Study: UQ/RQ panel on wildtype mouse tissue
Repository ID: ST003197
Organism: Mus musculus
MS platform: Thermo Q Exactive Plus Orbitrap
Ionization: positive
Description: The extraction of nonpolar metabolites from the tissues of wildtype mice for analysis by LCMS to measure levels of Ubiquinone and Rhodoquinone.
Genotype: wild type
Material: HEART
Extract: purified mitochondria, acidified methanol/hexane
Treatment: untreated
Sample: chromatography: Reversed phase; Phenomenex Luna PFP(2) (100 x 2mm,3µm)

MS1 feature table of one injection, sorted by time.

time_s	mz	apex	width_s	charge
45	932.537	1.4e4	1	-
45	844.612	2.3e4	3	-
45	828.513	1.8e4	2	-
45	824.595	1.4e4	3	-
45	822.545	1.4e4	1	-
45	944.476	2.1e4	1	-
46	870.551	1.8e4	9	1
46	944.485	2.0e4	5	-
46	835.615	2.5e4	2	-
46	861.532	2.2e4	2	-
46	862.534	2.2e4	3	-
46	771.565	1.6e4	5	-
47	824.601	1.4e4	1	-
47	945.485	1.4e4	10	-
47	600.510	1.6e4	1	-
47	855.575	1.4e4	31	-
47	928.605	2.3e4	2	-
47	764.605	1.4e4	4	-
48	932.511	1.8e4	2	-
48	882.626	2.9e4	3	-
48	878.574	2.0e4	6	-
48	824.619	1.7e4	1	-
48	872.632	1.4e4	3	-
48	908.627	1.4e4	3	-
48	776.552	2.3e4	6	-
48	944.473	1.9e4	1	-
48	820.585	1.4e4	6	-
49	842.552	2.0e4	2	-
49	775.605	2.0e4	14	-
49	882.600	2.3e4	2	-
49	750.539	1.9e4	6	-
49	874.719	1.9e4	2	-
49	862.542	1.7e4	1	-
49	886.757	1.4e4	12	-
49	600.490	1.4e4	2	-
50	861.525	2.1e4	4	-
50	771.583	1.7e4	2	-
50	932.512	1.8e4	1	-
50	843.667	1.6e4	13	-
50	877.555	2.2e4	21	-
50	933.536	1.7e4	13	-
50	749.531	1.6e4	3	-
50	862.527	2.0e4	1	-
50	913.569	1.8e4	13	-
50	928.580	2.4e4	9	-
51	842.540	1.7e4	2	-
51	800.627	1.5e4	5	-
51	771.566	1.5e4	5	-
51	865.578	2.3e4	29	-
51	944.480	2.2e4	14	-
51	872.633	1.5e4	6	-
52	928.609	2.2e4	2	-
52	835.623	2.6e4	4	-
52	930.595	1.8e4	12	-
52	862.536	1.8e4	3	-
52	771.583	1.7e4	3	-
52	927.754	2.1e4	3	-
52	932.508	1.7e4	1	-
52	718.541	2.3e4	36	-
52	797.546	2.0e4	1	-
52	824.603	1.6e4	5	-
52	600.495	1.4e4	5	-
53	882.624	2.5e4	2	-
53	908.620	1.4e4	6	-
53	870.553	2.0e4	25	-
53	842.551	1.7e4	2	-
53	932.532	1.6e4	2	-
53	776.559	2.0e4	9	-
53	874.740	2.2e4	4	-
53	882.601	2.1e4	4	-
53	861.531	1.9e4	2	-
53	842.539	1.8e4	2	-
54	800.625	1.5e4	3	-
54	930.619	1.8e4	1	-
54	878.565	1.7e4	6	-
54	824.618	1.6e4	3	-
55	862.519	1.6e4	1	-
55	771.579	1.9e4	2	-
55	794.575	2.1e4	5	-
55	692.515	1.4e4	3	-
55	943.484	3.0e4	84	-
55	874.742	2.0e4	1	-
56	930.597	1.6e4	2	-
56	842.547	1.6e4	2	-
56	844.617	2.3e4	7	-
56	932.534	1.6e4	2	-
56	835.625	2.6e4	5	-
57	771.566	1.5e4	1	-
57	874.718	1.7e4	1	-
58	861.532	1.9e4	3	-
58	775.606	2.2e4	8	-
58	749.534	1.8e4	9	-
58	874.494	1.5e4	2	-
58	847.621	2.0e4	41	-
58	874.742	1.9e4	1	-
58	908.637	1.9e4	1	-
58	865.579	2.3e4	8	-
58	928.578	2.3e4	1	-
58	930.595	1.6e4	4	-
58	878.569	1.9e4	5	-
58	824.609	1.9e4	5	-
58	742.549	1.7e4	3	-
59	929.559	1.9e4	21	-
59	798.599	1.7e4	2	-
59	752.556	2.6e4	18	-
59	600.491	1.4e4	2	-
59	797.576	1.4e4	19	-
59	874.742	2.2e4	1	-
59	892.646	1.4e4	7	-
60	835.636	2.2e4	1	-
60	862.532	2.0e4	10	-
60	835.621	2.6e4	2	-
60	800.626	1.6e4	3	-
60	874.722	1.8e4	2	-
60	631.556	2.8e4	64	-
60	928.579	2.3e4	4	-
60	848.615	1.4e4	4	-
61	861.528	2.4e4	5	-
61	860.512	3.3e4	135	-
61	882.626	2.6e4	2	-
61	927.521	2.2e4	9	-
61	600.503	1.5e4	2	-
61	775.611	1.9e4	3	-
62	776.557	2.3e4	9	-
62	842.539	2.0e4	3	-
62	815.553	3.3e4	2	-
62	798.586	1.5e4	2	-
62	874.503	1.5e4	3	-
62	749.533	1.4e4	2	-
62	688.518	1.5e4	11	-
63	908.617	1.5e4	4	-
63	749.517	1.7e4	1	-
63	845.609	1.4e4	11	-
63	945.485	1.4e4	20	-
63	930.595	1.4e4	3	-
63	742.547	2.1e4	76	-
63	908.606	1.6e4	1	-
63	600.496	1.4e4	2	-
64	828.516	1.5e4	2	-
64	928.579	2.5e4	8	-
64	872.630	1.6e4	9	-
64	815.556	3.2e4	2	-
64	722.504	1.9e4	27	-
64	884.525	1.5e4	3	-
64	656.570	1.4e4	5	-
64	750.539	2.0e4	32	-
64	908.634	1.7e4	1	-
64	749.532	1.5e4	6	-
65	874.723	1.8e4	2	-
65	874.529	1.4e4	1	-
65	828.530	1.4e4	1	-
65	824.606	1.8e4	9	-
65	958.526	1.8e4	42	-
65	930.596	1.5e4	2	-
65	794.573	2.2e4	14	-
66	878.566	1.7e4	10	-
66	882.624	2.8e4	5	-
66	764.607	1.7e4	3	-
66	874.740	2.6e4	7	-
66	798.591	1.4e4	7	-
67	776.561	1.9e4	1	-
67	820.585	1.8e4	8	-
67	835.624	2.6e4	6	-
67	908.618	1.4e4	2	-
67	886.548	3.3e4	1	-
67	842.666	2.3e4	38	-
67	882.600	2.1e4	1	-
67	892.646	1.4e4	7	-
67	930.620	1.9e4	2	-
68	912.565	2.6e4	18	-
68	944.484	2.5e4	29	-
68	796.572	2.4e4	3	-
68	834.242	2.6e4	185	-
68	764.607	1.7e4	11	-
68	892.669	1.5e4	1	-
69	874.719	2.0e4	2	-
69	912.562	2.4e4	7	-
69	930.596	1.4e4	3	-
69	861.526	2.1e4	9	-
69	882.623	2.7e4	16	-
69	842.539	1.9e4	7	-
69	771.566	1.7e4	23	-
70	820.583	1.4e4	1	-
70	800.628	1.8e4	7	-
70	833.589	2.1e4	15	-
71	796.577	2.8e4	10	-
71	932.532	1.6e4	3	-
71	749.534	1.5e4	2	-
71	820.588	1.4e4	2	-
71	716.543	1.4e4	29	-
71	835.623	2.5e4	3	-
71	929.558	1.7e4	9	-
71	776.555	2.3e4	6	-
71	842.549	1.4e4	1	-
72	798.594	1.4e4	1	-
72	708.506	2.3e4	4	-
72	874.506	1.5e4	4	-
72	824.605	1.6e4	5	-
72	908.619	1.6e4	8	-
72	724.525	1.6e4	25	-
